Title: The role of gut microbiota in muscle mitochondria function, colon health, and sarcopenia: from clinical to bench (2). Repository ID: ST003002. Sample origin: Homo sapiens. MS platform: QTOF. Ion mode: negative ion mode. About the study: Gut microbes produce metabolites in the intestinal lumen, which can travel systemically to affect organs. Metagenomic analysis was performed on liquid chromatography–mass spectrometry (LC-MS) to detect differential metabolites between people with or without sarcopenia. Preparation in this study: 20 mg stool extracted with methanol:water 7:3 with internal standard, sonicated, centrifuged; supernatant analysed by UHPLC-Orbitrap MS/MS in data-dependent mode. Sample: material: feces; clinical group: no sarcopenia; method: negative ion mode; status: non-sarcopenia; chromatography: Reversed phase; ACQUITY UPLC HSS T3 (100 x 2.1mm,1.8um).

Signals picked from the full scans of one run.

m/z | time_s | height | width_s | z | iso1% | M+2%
145.098 | 41 | 1.1e4 | 3 | - | - | -
61.989 | 41 | 2.0e3 | 3 | - | - | -
201.025 | 42 | 2.1e4 | 2 | 1 | 14 | 10
299.002 | 42 | 3.8e3 | 2 | 1 | 17 | 24
396.979 | 42 | 3.3e3 | 2 | 1 | 27 | 29
980.013 | 42 | 2.0e3 | 3 | 1 | 19 | -
227.101 | 42 | 1.5e3 | 3 | - | - | -
156.991 | 42 | 5.1e4 | 2 | 1 | 3 | 5
59.015 | 42 | 1.8e4 | 3 | - | - | -
141.017 | 42 | 1.6e4 | 2 | 1 | 4 | -
352.944 | 42 | 5.6e3 | 2 | - | - | -
450.921 | 42 | 4.9e3 | 2 | - | - | -
494.955 | 42 | 4.0e3 | 2 | - | - | -
159.966 | 42 | 2.5e3 | 2 | - | - | -
434.947 | 42 | 2.2e3 | 2 | - | - | -
548.897 | 42 | 2.1e3 | 2 | - | - | -
336.971 | 42 | 2.0e3 | 2 | - | - | -
254.968 | 42 | 1.8e3 | 2 | - | - | -
243.075 | 43 | 4.8e3 | 3 | - | - | -
154.062 | 44 | 5.0e3 | 2 | - | - | -
194.946 | 44 | 4.8e3 | 2 | - | - | -
79.958 | 44 | 2.3e3 | 3 | - | - | -
214.049 | 44 | 2.3e3 | 6 | - | - | -
96.970 | 44 | 1.4e5 | 2 | - | - | -
132.031 | 44 | 3.2e4 | 2 | 1 | 3 | -
232.902 | 44 | 6.5e3 | 2 | - | - | -
368.834 | 44 | 2.1e3 | 2 | - | - | -
115.004 | 44 | 1.9e3 | 3 | - | - | -
78.960 | 45 | 2.7e5 | 2 | - | - | -
110.985 | 45 | 2.0e4 | 2 | - | - | -
88.041 | 45 | 8.8e3 | 3 | 1 | 4 | -
193.035 | 45 | 4.0e3 | 2 | - | - | -
246.917 | 45 | 3.3e3 | 2 | - | - | -
243.018 | 45 | 2.6e3 | 2 | 1 | 24 | -
195.051 | 45 | 1.8e3 | 2 | - | - | -
236.078 | 45 | 1.6e3 | 2 | - | - | -
80.965 | 45 | 1.6e3 | 3 | - | - | -
146.046 | 45 | 1.5e5 | 2 | 1 | 3 | -
102.056 | 45 | 2.9e4 | 3 | 1 | 3 | -
128.036 | 45 | 9.9e3 | 3 | - | - | -
227.023 | 45 | 4.4e3 | 2 | - | - | -
185.022 | 45 | 2.8e3 | 2 | - | - | -
178.960 | 45 | 1.6e3 | 3 | - | - | -
174.089 | 46 | 4.6e3 | 3 | - | - | -
148.061 | 46 | 3.0e3 | 2 | - | - | -
179.057 | 46 | 2.8e3 | 2 | - | - | -
145.062 | 46 | 2.8e3 | 3 | - | - | -
120.064 | 46 | 1.0e4 | 2 | - | - | -
145.098 | 46 | 7.2e3 | 3 | - | - | -
184.002 | 46 | 6.5e3 | 3 | - | - | -
131.083 | 46 | 6.5e3 | 3 | - | - | -
118.051 | 46 | 3.4e3 | 2 | - | - | -
181.072 | 46 | 1.6e3 | 2 | - | - | -
281.978 | 47 | 3.4e3 | 4 | - | - | -
243.075 | 47 | 1.8e3 | 2 | - | - | -
156.991 | 47 | 2.9e4 | 2 | 1 | 4 | 5
59.015 | 47 | 1.4e4 | 3 | - | - | -
201.025 | 47 | 8.8e3 | 2 | - | - | -
141.017 | 47 | 6.8e3 | 2 | - | - | -
450.921 | 47 | 3.0e3 | 2 | - | - | -
352.945 | 47 | 2.7e3 | 2 | - | - | -
345.250 | 48 | 4.7e3 | 2 | 1 | 18 | -
300.049 | 48 | 2.0e3 | 2 | - | - | -
200.033 | 48 | 1.5e3 | 2 | - | - | -
152.083 | 48 | 3.1e3 | 2 | - | - | -
227.114 | 48 | 2.1e3 | 3 | - | - | -
244.166 | 48 | 2.0e3 | 3 | - | - | -
110.072 | 48 | 1.4e3 | 2 | - | - | -
116.072 | 49 | 6.3e3 | 4 | - | - | -
114.056 | 49 | 6.3e3 | 3 | - | - | -
128.072 | 49 | 5.4e3 | 3 | - | - | -
159.078 | 49 | 4.8e3 | 4 | - | - | -
187.108 | 49 | 3.3e3 | 3 | - | - | -
173.094 | 49 | 2.5e3 | 2 | - | - | -
119.035 | 49 | 1.6e3 | 4 | - | - | -
121.041 | 49 | 1.6e3 | 2 | - | - | -
158.082 | 49 | 1.6e3 | 4 | - | - | -
100.041 | 49 | 1.6e3 | 3 | - | - | -
202.072 | 49 | 1.1e5 | 2 | 1 | 6 | -
139.051 | 49 | 3.7e4 | 2 | 1 | 4 | -
169.062 | 49 | 1.0e4 | 2 | - | - | -
95.062 | 49 | 8.7e3 | 2 | - | - | -
290.088 | 49 | 5.6e3 | 12 | 1 | 12 | -
172.062 | 49 | 4.8e3 | 4 | - | - | -
158.046 | 49 | 3.9e3 | 3 | 1 | 15 | -
423.162 | 49 | 2.6e3 | 2 | - | - | -
190.072 | 49 | 2.0e3 | 5 | - | - | -
217.119 | 49 | 1.5e3 | 2 | - | - | -
174.041 | 50 | 5.9e4 | 2 | 1 | 5 | -
130.051 | 50 | 1.4e4 | 2 | 1 | 4 | -
88.041 | 50 | 1.1e4 | 3 | 1 | 5 | -
128.036 | 50 | 8.3e3 | 5 | - | - | -
132.031 | 50 | 3.6e3 | 3 | - | - | -
260.078 | 50 | 3.3e3 | 4 | - | - | -
274.103 | 50 | 2.0e3 | 2 | - | - | -
216.088 | 50 | 1.7e3 | 3 | - | - | -
122.025 | 50 | 1.5e3 | 2 | - | - | -
115.004 | 50 | 6.0e3 | 3 | - | - | -
546.203 | 50 | 3.8e3 | 2 | - | - | -
110.959 | 50 | 2.3e3 | 3 | - | - | -
176.056 | 50 | 1.7e3 | 3 | - | - | -
497.127 | 51 | 3.0e4 | 2 | 1 | 11 | 10
459.171 | 51 | 1.6e4 | 3 | 1 | 13 | 6
133.015 | 51 | 1.2e4 | 3 | 1 | 5 | -
511.142 | 51 | 7.6e3 | 2 | 1 | 15 | 26
184.073 | 51 | 5.7e3 | 2 | - | - | -
399.150 | 51 | 4.0e3 | 3 | 1 | 14 | -
140.083 | 51 | 3.4e3 | 2 | - | - | -
177.040 | 51 | 3.2e3 | 3 | - | - | -
163.061 | 51 | 2.8e3 | 5 | - | - | -
647.238 | 51 | 2.8e3 | 3 | 1 | 26 | -
602.228 | 51 | 2.7e3 | 3 | 1 | 29 | -
415.144 | 51 | 2.6e3 | 3 | - | - | -
101.025 | 51 | 2.2e3 | 5 | - | - | -
306.083 | 51 | 2.0e3 | 3 | - | - | -
244.084 | 51 | 1.9e3 | 2 | - | - | -
584.230 | 51 | 1.7e3 | 2 | - | - | -
230.067 | 51 | 1.6e3 | 4 | - | - | -
279.108 | 51 | 1.6e3 | 3 | - | - | -
401.165 | 51 | 1.5e3 | 3 | - | - | -
159.067 | 51 | 1.5e3 | 2 | - | - | -
78.960 | 51 | 8.3e4 | 17 | - | - | -
435.127 | 51 | 2.0e4 | 3 | 1 | 13 | 30
204.087 | 51 | 1.1e4 | 2 | 1 | 8 | -
252.074 | 51 | 9.1e3 | 2 | - | - | -
161.045 | 51 | 8.7e3 | 3 | 1 | 7 | -
147.030 | 51 | 5.6e3 | 3 | - | - | -
110.985 | 51 | 5.0e3 | 3 | - | - | -
323.098 | 51 | 4.8e3 | 2 | 1 | 16 | -
87.009 | 51 | 4.5e3 | 3 | - | - | -
258.992 | 51 | 2.4e3 | 3 | - | - | -
317.098 | 51 | 2.4e3 | 2 | - | - | -
189.041 | 51 | 2.2e3 | 2 | - | - | -
191.056 | 51 | 2.0e3 | 4 | - | - | -
301.104 | 51 | 1.8e3 | 2 | - | - | -
129.020 | 51 | 1.7e3 | 3 | - | - | -
188.056 | 52 | 4.8e4 | 2 | 1 | 6 | -
144.066 | 52 | 4.7e3 | 2 | - | - | -
100.077 | 52 | 1.5e3 | 2 | - | - | -
170.045 | 52 | 1.5e3 | 2 | - | - | -
159.031 | 52 | 1.5e3 | 4 | - | - | -
200.057 | 52 | 2.4e3 | 10 | - | - | -
111.020 | 52 | 2.3e3 | 6 | - | - | -
464.159 | 52 | 2.1e3 | 3 | 1 | 17 | -
462.146 | 53 | 1.4e4 | 3 | 1 | 14 | -
135.031 | 53 | 2.5e3 | 5 | - | - | -
201.025 | 53 | 2.1e3 | 2 | - | - | -
151.026 | 54 | 4.9e3 | 5 | - | - | -
217.003 | 54 | 2.5e3 | 3 | - | - | -
89.025 | 55 | 3.3e3 | 12 | - | - | -
184.063 | 55 | 1.7e3 | 3 | - | - | -
288.072 | 56 | 1.9e3 | 4 | - | - | -
122.025 | 56 | 1.5e3 | 5 | - | - | -
186.040 | 57 | 3.1e3 | 6 | 1 | 8 | -
78.035 | 57 | 1.6e3 | 5 | - | - | -
96.969 | 57 | 3.2e4 | 16 | - | - | -
139.051 | 60 | 5.9e3 | 3 | 1 | 7 | -
95.062 | 60 | 2.0e3 | 3 | - | - | -
197.808 | 66 | 2.3e3 | 1 | - | - | -
195.811 | 66 | 2.2e3 | 1 | - | - | -
160.842 | 66 | 2.0e3 | 1 | - | - | -
435.127 | 67 | 2.8e4 | 3 | 1 | 11 | 26
462.146 | 67 | 4.5e4 | 3 | 1 | 11 | -
497.122 | 67 | 1.9e4 | 3 | 1 | 12 | 14
459.171 | 67 | 7.7e3 | 3 | 1 | 15 | 9
204.087 | 67 | 6.4e3 | 2 | 1 | 8 | -
464.160 | 67 | 5.7e3 | 2 | 1 | 16 | -
111.020 | 67 | 3.0e3 | 2 | - | - | -
647.238 | 67 | 2.7e3 | 2 | - | - | -
399.150 | 67 | 2.2e3 | 3 | 1 | 20 | -
374.130 | 67 | 2.2e3 | 2 | - | - | -
188.056 | 68 | 4.8e4 | 2 | 1 | 5 | -
135.031 | 68 | 2.2e4 | 3 | 1 | 5 | -
252.074 | 68 | 1.6e4 | 2 | 1 | 10 | -
78.035 | 68 | 5.8e3 | 2 | - | - | -
122.025 | 68 | 5.2e3 | 2 | - | - | -
144.066 | 68 | 4.2e3 | 3 | - | - | -
180.067 | 68 | 4.1e3 | 3 | 1 | 12 | -
134.047 | 68 | 3.6e3 | 3 | - | - | -
161.045 | 68 | 3.5e3 | 4 | - | - | -
128.036 | 68 | 3.3e3 | 3 | - | - | -
61.989 | 68 | 3.0e3 | 4 | - | - | -
323.099 | 68 | 2.8e3 | 3 | 1 | 17 | -
522.181 | 68 | 2.6e3 | 2 | - | - | -
535.188 | 68 | 2.3e3 | 2 | - | - | -
92.026 | 68 | 2.0e3 | 3 | - | - | -
151.026 | 69 | 4.2e4 | 3 | 1 | 4 | -
108.021 | 69 | 2.1e3 | 3 | - | - | -
200.056 | 70 | 1.5e3 | 5 | - | - | -
168.047 | 71 | 2.2e3 | 3 | - | - | -
175.025 | 72 | 2.3e4 | 3 | 1 | 6 | -
157.014 | 72 | 1.1e4 | 3 | 1 | 5 | -
131.035 | 72 | 2.0e3 | 4 | - | - | -
130.088 | 72 | 2.1e4 | 3 | 1 | 6 | -
87.045 | 72 | 2.9e3 | 4 | - | - | -
184.062 | 72 | 1.7e3 | 3 | - | - | -
77.055 | 74 | 8.5e3 | 4 | 1 | 6 | -
102.028 | 74 | 3.1e3 | 4 | - | - | -
283.882 | 74 | 1.8e3 | 4 | - | - | -
121.045 | 75 | 4.2e4 | 4 | 1 | 4 | -
